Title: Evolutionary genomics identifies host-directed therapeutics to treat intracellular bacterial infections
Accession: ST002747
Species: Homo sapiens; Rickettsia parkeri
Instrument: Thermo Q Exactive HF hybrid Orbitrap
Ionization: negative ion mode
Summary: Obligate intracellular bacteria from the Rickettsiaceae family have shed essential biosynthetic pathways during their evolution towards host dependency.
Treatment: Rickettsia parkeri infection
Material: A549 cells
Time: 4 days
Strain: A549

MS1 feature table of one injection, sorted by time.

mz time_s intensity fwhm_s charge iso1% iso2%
861.675 414 1.0e6 5 1 47 20
834.566 414 6.8e5 6 1 52 -
857.679 414 6.7e5 4 - - -
873.676 414 5.4e5 5 1 58 -
924.673 414 4.7e5 12 - - -
886.656 414 4.3e5 8 - - -
301.793 414 4.3e5 4 - - -
937.613 414 2.7e5 6 1 57 -
713.537 414 2.3e5 8 - - -
904.288 414 2.2e5 4 1 50 -
732.592 414 1.9e5 7 - - -
1506.127 414 7.3e5 4 1 97 65
847.660 414 6.4e5 5 1 45 -
599.530 414 6.1e5 6 1 36 34
709.542 414 3.1e5 5 1 61 43
695.526 414 2.6e5 5 1 48 -
723.537 414 2.5e5 4 1 60 -
815.560 414 2.5e5 7 - - -
809.602 414 2.2e5 10 1 54 -
824.420 414 2.1e5 4 - - -
872.694 414 2.1e5 6 - - -
1581.245 414 2.0e5 6 - - -
1526.189 415 7.6e5 7 - - -
918.304 415 5.5e5 4 1 37 -
798.368 415 2.4e5 4 - - -
647.587 415 4.0e5 7 1 37 -
629.549 415 3.3e5 5 1 57 -
612.558 415 2.8e5 5 1 52 -
652.564 415 2.1e5 6 - - -
1291.862 416 6.1e5 5 1 71 26
1192.794 416 1.0e6 6 1 70 32
1527.194 416 7.4e5 4 1 49 -
858.622 416 4.1e5 7 1 60 -
1178.778 416 3.8e5 6 1 64 -
782.569 416 3.6e5 5 - - -
1552.203 416 2.1e5 10 - - -
742.573 416 1.9e5 13 1 47 -
1132.770 417 1.8e5 6 1 75 -
1166.778 417 4.0e5 5 1 65 25
758.608 417 2.6e5 6 - - -
